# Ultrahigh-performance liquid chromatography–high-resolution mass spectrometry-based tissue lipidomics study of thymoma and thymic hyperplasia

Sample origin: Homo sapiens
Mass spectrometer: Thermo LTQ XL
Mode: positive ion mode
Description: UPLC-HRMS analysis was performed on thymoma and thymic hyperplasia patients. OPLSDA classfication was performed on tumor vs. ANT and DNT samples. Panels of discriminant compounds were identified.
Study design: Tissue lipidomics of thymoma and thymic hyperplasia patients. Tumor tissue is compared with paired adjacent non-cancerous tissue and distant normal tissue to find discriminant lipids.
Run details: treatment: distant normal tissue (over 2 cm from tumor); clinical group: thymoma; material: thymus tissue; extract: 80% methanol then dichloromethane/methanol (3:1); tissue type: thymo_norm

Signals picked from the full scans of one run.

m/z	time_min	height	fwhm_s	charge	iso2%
802.592	5.58	1.3e4	15	1	-
545.458	5.58	6.0e3	71	-	-
198.679	5.58	5.0e3	16	-	-
1050.742	5.58	5.0e3	15	1	-
800.541	5.58	4.3e3	12	1	-
130.122	5.58	4.3e3	82	-	-
864.653	5.58	3.7e3	22	-	-
1052.756	5.58	3.5e3	26	1	-
316.963	5.58	3.4e3	41	-	-
960.747	5.58	3.2e3	28	1	-
113.070	5.60	1.1e4	86	-	-
196.790	5.60	8.5e3	3	-	-
1004.772	5.60	7.3e3	34	-	-
771.562	5.60	6.0e3	17	-	-
827.659	5.60	5.9e3	8	1	-
990.721	5.60	5.7e3	14	-	-
1026.741	5.60	5.4e3	13	1	-
1024.725	5.60	5.3e3	15	1	-
223.148	5.60	5.0e3	32	-	-
812.621	5.60	4.1e3	15	1	-
795.614	5.60	4.0e3	21	-	-
832.580	5.60	3.9e3	8	-	-
228.195	5.60	3.6e3	20	-	-
651.564	5.60	3.1e3	11	-	-
822.642	5.61	8.4e3	28	-	-
790.556	5.61	5.7e3	13	1	-
531.348	5.61	4.9e3	54	-	-
336.007	5.61	3.9e3	31	-	-
425.360	5.61	3.3e3	30	-	-
1021.770	5.63	6.8e3	17	-	-
703.573	5.63	6.4e3	9	1	-
796.627	5.63	4.1e3	15	-	-
907.256	5.63	4.0e3	129	1	49
118.122	5.63	3.9e3	94	-	-
356.351	5.63	3.9e3	39	-	-
146.165	5.63	3.4e3	22	-	-
1016.739	5.63	3.2e3	15	-	-
904.588	5.65	5.7e3	10	1	-
922.634	5.65	4.7e3	8	1	-
852.653	5.65	3.5e3	31	-	-
780.551	5.67	2.2e4	8	1	15
836.563	5.67	3.9e3	11	1	-
544.455	5.68	2.3e4	67	-	-
842.587	5.70	8.9e3	11	1	25
275.211	5.70	3.2e3	29	-	-
876.557	5.72	4.3e4	8	1	11
572.486	5.72	1.0e4	91	-	-
466.532	5.72	5.8e3	11	-	-
904.684	5.76	3.8e3	32	1	-
160.096	5.77	3.4e3	54	-	-
152.070	5.79	3.2e3	40	-	-
721.583	5.81	6.9e3	12	1	-
196.797	5.81	5.3e3	7	-	-
556.564	5.81	3.8e3	10	-	-
661.641	5.83	9.1e3	70	-	-
902.572	5.87	1.5e4	12	1	-
470.418	5.87	6.0e3	78	-	-
198.679	5.88	4.5e3	35	-	-
540.555	5.90	8.9e3	12	1	-
196.794	5.90	7.5e3	13	-	-
541.550	5.92	7.8e3	6	-	-
518.454	5.92	3.7e3	52	-	-
764.518	5.92	3.5e3	9	-	-
566.548	5.97	5.8e3	12	1	-
173.201	5.99	3.2e3	71	-	-
836.658	6.01	6.6e3	28	1	-
786.376	6.01	4.6e3	8	1	-
853.559	6.01	3.3e3	14	-	-
782.383	6.03	1.3e4	9	1	82
294.981	6.03	6.4e3	38	-	-
195.122	6.04	2.0e4	108	-	-
852.555	6.06	6.3e3	11	-	-
652.446	6.06	3.4e3	10	-	-
808.627	6.06	3.4e3	24	1	-
833.238	6.06	3.4e3	35	-	-
632.606	6.08	5.6e3	47	-	-
172.152	6.08	3.5e3	17	-	-
540.156	6.08	3.3e3	11	-	-
719.567	6.10	2.9e4	10	1	-
878.571	6.11	1.2e4	13	1	16
686.553	6.11	3.6e3	63	1	-
240.268	6.17	4.4e3	10	-	-
129.101	6.17	3.7e3	17	-	-
991.723	6.17	3.5e3	10	-	-
431.382	6.17	3.5e3	16	-	-
151.096	6.19	1.2e4	132	-	-
760.509	6.21	1.5e4	14	1	-
808.399	6.21	1.2e4	10	1	89
1018.751	6.21	7.4e3	24	1	-
631.493	6.21	7.0e3	9	1	-
824.658	6.21	6.9e3	27	-	-
808.582	6.22	9.3e3	13	1	-
834.642	6.22	3.2e3	22	-	-
862.673	6.24	3.6e3	18	-	-
614.595	6.26	4.4e3	51	-	-
1003.760	6.26	4.0e3	40	-	-
744.551	6.28	2.5e4	10	1	10
850.673	6.28	2.0e4	23	-	-
740.519	6.28	8.6e3	9	-	-
196.789	6.28	6.7e3	24	-	-
825.661	6.28	4.1e3	21	-	-
796.626	6.28	3.6e3	36	-	-
573.489	6.30	4.1e3	12	-	-
990.720	6.30	3.8e3	35	-	-
235.180	6.30	3.1e3	23	-	-
988.778	6.31	3.1e3	22	1	-
714.504	6.33	3.6e3	9	-	-
576.548	6.35	1.6e4	9	1	10
1002.757	6.37	6.1e3	42	-	-
1024.674	6.39	1.2e4	11	1	21
851.676	6.39	1.1e4	24	-	-
325.219	6.39	5.5e3	66	-	-
832.581	6.42	7.5e3	14	1	-
806.647	6.44	4.5e3	15	1	-
197.153	6.44	3.3e3	81	-	-
770.566	6.46	3.7e3	12	-	-
997.770	6.46	3.5e3	26	-	-
660.638	6.48	1.8e4	83	-	-
822.642	6.48	7.8e3	31	-	-
658.622	6.48	6.0e3	18	-	-
832.661	6.48	3.8e3	15	1	-
158.963	6.50	3.1e3	11	-	-
602.562	6.52	4.3e3	14	1	-
146.081	6.52	3.2e3	103	-	-
996.768	6.53	6.2e3	52	-	-
510.486	6.55	1.2e4	8	1	-
196.787	6.57	7.5e3	6	-	-
794.698	6.57	4.7e3	16	-	-
198.675	6.59	5.7e3	6	-	-
703.541	6.60	4.2e4	6	-	-
703.389	6.60	6.2e3	13	3	-
980.772	6.60	5.2e3	42	-	-
703.277	6.60	3.2e3	11	-	-
703.671	6.62	2.1e4	7	1	-
703.486	6.62	2.0e4	8	1	-
703.659	6.62	1.8e4	9	1	-
703.476	6.62	1.4e4	5	1	-
704.500	6.62	8.5e3	6	-	-
722.544	6.62	6.9e3	10	2	-
741.527	6.62	6.8e3	8	1	-
813.527	6.62	4.2e3	15	-	-
841.538	6.62	4.0e3	8	-	-
745.540	6.62	3.2e3	11	-	-
773.536	6.64	5.0e4	13	1	11
175.896	6.64	1.4e4	13	-	-
196.790	6.64	1.0e4	6	-	-
707.553	6.64	8.5e3	10	-	-
968.736	6.64	7.0e3	22	1	-
176.146	6.64	6.2e3	13	-	-
176.021	6.64	5.1e3	9	-	-
704.024	6.64	5.0e3	4	-	-
704.453	6.64	4.6e3	8	-	-
703.897	6.64	4.2e3	9	-	-
429.218	6.64	4.1e3	9	-	-
703.243	6.64	3.8e3	9	-	-
703.234	6.64	3.1e3	4	-	-
715.550	6.65	1.6e4	10	2	-
787.525	6.65	7.0e3	15	-	-
198.678	6.65	6.4e3	14	-	-
703.309	6.65	5.6e3	12	2	-
703.325	6.65	4.4e3	10	2	-
703.297	6.65	4.3e3	6	2	-
705.747	6.65	4.3e3	11	-	-
704.714	6.65	4.0e3	9	-	-
703.885	6.65	3.9e3	11	2	-
703.346	6.65	3.8e3	12	2	-
965.734	6.65	3.4e3	9	-	-
704.632	6.67	9.5e3	8	-	-
685.563	6.67	8.9e3	9	1	-
1066.831	6.67	7.2e3	8	2	-
371.263	6.67	5.3e3	11	-	-
703.339	6.67	4.8e3	9	3	-
704.688	6.67	4.5e3	7	-	-
703.965	6.67	4.2e3	8	2	-
703.953	6.67	3.9e3	7	2	-
612.590	6.67	3.2e3	15	-	-
703.263	6.67	3.2e3	9	-	-
703.541	6.69	5.8e4	9	1	10
703.519	6.69	2.5e4	12	1	-
841.521	6.69	1.2e4	11	1	-
196.794	6.69	1.1e4	6	-	-
703.459	6.69	8.8e3	10	3	-
907.513	6.69	5.7e3	13	1	-
794.708	6.69	5.0e3	12	-	-
730.530	6.69	4.6e3	8	2	-
703.820	6.69	4.5e3	11	-	-
198.673	6.69	3.5e3	27	-	-
703.859	6.69	3.3e3	10	-	-
714.562	6.69	3.2e3	12	-	-
703.650	6.70	1.3e4	5	-	-
765.522	6.70	1.2e4	11	-	-
703.332	6.70	4.2e3	8	-	-
776.576	6.70	3.4e3	10	-	-
704.336	6.70	3.2e3	7	-	-
709.544	6.70	3.2e3	8	-	-
862.621	6.72	2.0e4	11	1	14
703.409	6.72	7.9e3	12	2	-
802.487	6.72	6.9e3	13	1	-
703.355	6.72	5.0e3	14	3	-
703.623	6.74	1.5e4	4	-	-
581.559	6.74	1.1e4	10	-	-
198.685	6.74	5.3e3	7	-	-
536.502	6.75	4.4e4	8	1	-
764.519	6.75	2.2e4	11	-	-
994.751	6.75	1.2e4	52	-	-
1022.783	6.75	8.5e3	35	-	-
786.525	6.75	4.8e3	12	-	-
721.581	6.77	3.7e3	9	-	-
975.730	6.77	3.1e3	18	-	-
796.626	6.77	3.1e3	15	-	-
790.534	6.79	5.6e3	14	1	-
582.562	6.79	4.2e3	9	-	-
782.635	6.81	5.9e3	14	-	-
782.514	6.81	5.6e3	10	-	-
783.503	6.81	3.6e3	10	-	-
429.231	6.81	3.5e3	4	-	-
995.755	6.82	8.4e3	48	-	-
768.587	6.82	5.4e3	11	1	-
783.617	6.82	3.9e3	11	-	-
804.548	6.84	9.2e3	10	1	-
783.598	6.84	6.3e3	9	-	-
1023.787	6.84	4.7e3	20	-	-
804.631	6.84	3.1e3	35	-	-
950.725	6.86	8.1e3	48	1	-
195.644	6.86	3.9e3	10	-	-
1036.761	6.86	3.2e3	24	-	-
196.788	6.87	8.2e3	13	-	-
1006.786	6.87	5.9e3	44	-	-
732.588	6.87	4.0e3	15	-	-
732.577	6.87	3.9e3	14	-	-
416.372	6.87	3.2e3	21	-	-
981.776	6.87	3.2e3	45	-	-
218.138	6.89	4.0e3	112	-	-
152.070	6.91	4.1e3	24	-	-
127.086	6.91	3.4e3	7	-	-
794.705	6.91	3.2e3	4	-	-
129.101	6.93	3.1e3	19	-	-
742.571	6.93	3.1e3	11	-	-
832.662	6.94	3.9e3	14	1	-
143.154	6.98	7.7e3	14	-	-
436.341	7.00	6.7e4	21	1	-
978.757	7.00	1.3e4	45	-	-
240.180	7.00	6.0e3	18	-	-
661.525	7.00	4.0e3	14	-	-
464.371	7.00	3.5e3	15	-	-
324.216	7.02	2.8e4	19	1	-
244.190	7.02	3.8e3	12	-	-
178.037	7.02	3.3e3	24	-	-
102.130	7.03	3.8e3	10	-	-
470.418	7.05	3.8e3	9	-	-
198.671	7.07	3.2e3	28	-	-
758.671	7.11	1.2e4	3	-	-
1005.775	7.11	1.2e4	56	-	-
196.787	7.11	7.7e3	4	-	-
934.731	7.12	4.9e3	58	-	-
1006.792	7.12	3.7e3	12	-	-
146.173	7.12	3.5e3	16	-	-
758.939	7.14	3.6e3	10	-	-
758.614	7.16	3.8e4	10	1	34
834.597	7.16	1.9e4	12	1	16
976.741	7.16	1.6e4	55	1	-
759.527	7.16	1.5e4	8	1	-
759.653	7.16	7.6e3	15	1	-
198.674	7.16	6.2e3	13	-	-
758.285	7.16	5.1e3	11	2	-
758.868	7.16	3.8e3	14	2	-
888.587	7.16	3.3e3	5	-	-
606.507	7.16	3.2e3	9	-	-
759.545	7.17	3.8e4	14	-	-
874.535	7.17	1.8e4	11	1	-
759.662	7.17	1.2e4	11	1	-
196.790	7.17	1.1e4	9	-	-
759.496	7.17	1.1e4	13	1	-
564.533	7.17	8.4e3	10	1	-
758.811	7.17	6.8e3	13	1	-
759.679	7.17	6.6e3	14	-	-
759.697	7.17	5.3e3	11	-	-
943.526	7.17	4.7e3	11	-	-
777.538	7.17	4.3e3	10	2	-
618.093	7.17	3.8e3	11	-	-
758.912	7.17	3.7e3	6	3	-
842.518	7.17	3.6e3	13	-	-
146.165	7.17	3.3e3	13	-	-
757.659	7.17	3.2e3	8	2	-
836.540	7.19	2.4e4	16	1	18
759.506	7.19	1.2e4	9	1	-
758.353	7.19	1.1e4	8	3	-
769.556	7.19	9.1e3	10	2	-
273.493	7.19	8.0e3	16	-	-
758.275	7.19	6.6e3	5	2	-
761.004	7.19	6.0e3	10	-	-
198.678	7.19	5.8e3	23	-	-
758.972	7.19	5.3e3	10	-	-
758.182	7.19	5.1e3	12	1	-
758.856	7.19	5.1e3	14	2	-
429.232	7.19	5.0e3	13	-	-
794.695	7.19	4.9e3	8	-	-
758.957	7.19	4.4e3	12	2	-
758.820	7.19	4.1e3	16	-	-
398.760	7.19	4.1e3	12	-	-
759.073	7.19	4.0e3	7	3	-
759.145	7.19	3.7e3	8	-	-
758.162	7.19	3.6e3	7	-	-
758.930	7.19	3.5e3	9	3	-
761.307	7.19	3.5e3	6	-	-
758.997	7.19	3.3e3	11	-	-
793.548	7.19	3.2e3	13	2	-
752.540	7.19	3.2e3	11	-	-
759.618	7.20	1.8e4	12	1	-
189.645	7.20	1.6e4	15	2	-
758.876	7.20	8.1e3	7	-	-
189.770	7.20	6.8e3	11	-	-
1172.829	7.20	5.9e3	5	-	-
758.322	7.20	5.6e3	13	2	-
758.219	7.20	5.5e3	16	1	41
758.261	7.20	5.2e3	12	1	-
758.291	7.20	5.1e3	7	2	-
846.540	7.20	4.8e3	15	1	-
758.890	7.20	4.0e3	10	3	-
759.720	7.20	3.9e3	14	2	-
757.571	7.20	3.8e3	10	-	-
758.113	7.20	3.7e3	10	-	-
1181.747	7.20	3.4e3	10	-	-
758.637	7.22	3.7e4	10	1	14
758.520	7.22	2.9e4	12	1	13
758.493	7.22	2.5e4	12	1	15
758.663	7.22	2.3e4	9	-	-
758.471	7.22	2.1e4	10	1	13
758.483	7.22	2.0e4	10	1	14
759.637	7.22	1.9e4	9	1	-
942.522	7.22	9.5e3	11	-	-
758.307	7.22	6.8e3	11	2	-
758.330	7.22	5.5e3	12	2	-
759.728	7.22	5.3e3	10	-	-
759.758	7.22	5.2e3	11	-	-
758.234	7.22	4.7e3	18	1	-
758.250	7.22	4.1e3	7	1	-
935.735	7.22	3.3e3	33	-	-
759.597	7.24	3.9e4	14	1	-
796.521	7.24	8.9e3	10	1	-
759.464	7.24	7.3e3	15	-	-
189.895	7.24	7.2e3	15	-	-
914.527	7.24	6.4e3	14	1	-
758.211	7.24	4.4e3	8	-	-
917.539	7.24	4.3e3	12	-	-
965.789	7.24	3.8e3	18	-	-
758.984	7.24	3.6e3	11	-	-
758.945	7.24	3.6e3	10	2	-
759.193	7.24	3.4e3	8	-	-
758.923	7.24	3.2e3	10	3	-
700.570	7.25	2.6e4	10	1	8
760.546	7.25	1.0e4	15	-	-
784.529	7.25	3.8e3	11	-	-
813.544	7.25	3.3e3	5	-	-
758.653	7.27	1.4e4	14	-	-
198.676	7.27	6.5e3	19	-	-
759.670	7.27	5.9e3	14	-	-
717.589	7.27	5.4e3	12	1	-
758.836	7.27	4.6e3	12	-	-
758.297	7.27	4.0e3	9	-	-
690.504	7.29	5.7e3	9	-	-
246.242	7.29	3.7e3	13	-	-
918.562	7.29	3.1e3	18	-	-
785.611	7.30	5.9e3	9	-	-
974.726	7.30	3.2e3	52	-	-
806.563	7.32	9.7e3	10	1	-
963.767	7.32	4.9e3	9	-	-
794.681	7.32	4.6e3	10	-	-
784.624	7.34	7.9e3	14	-	-
980.772	7.35	3.8e3	35	-	-
360.361	7.35	3.4e3	59	-	-
161.070	7.37	3.2e3	132	-	-
540.532	7.41	4.0e3	20	-	-
826.674	7.41	3.5e3	24	-	-
766.536	7.42	4.7e4	10	1	8
792.585	7.42	4.8e3	13	1	-
118.141	7.42	3.1e3	10	-	-
727.569	7.44	5.7e3	13	1	-
775.550	7.44	4.6e3	11	1	-
855.576	7.44	4.4e3	16	-	-
239.149	7.44	4.2e3	9	-	-
632.522	7.46	1.8e4	12	1	9
660.554	7.46	1.4e4	12	-	-
612.590	7.46	1.0e4	12	1	24
158.081	7.46	5.0e3	5	-	-
158.117	7.49	5.6e3	9	-	-
706.613	7.49	3.7e3	15	-	-
988.778	7.51	1.8e4	22	1	-
798.597	7.51	1.3e4	13	1	-
854.571	7.51	8.0e3	16	-	-
708.598	7.51	6.4e3	15	-	-
661.558	7.51	5.5e3	14	-	-
833.237	7.51	3.1e3	22	1	-
494.563	7.53	1.3e4	15	1	-
1046.783	7.53	6.2e3	21	1	-
146.117	7.53	3.8e3	19	-	-
152.070	7.53	3.7e3	48	-	-
142.086	7.53	3.3e3	7	-	-
810.598	7.55	6.5e4	12	1	9
1004.772	7.55	2.1e4	56	-	-
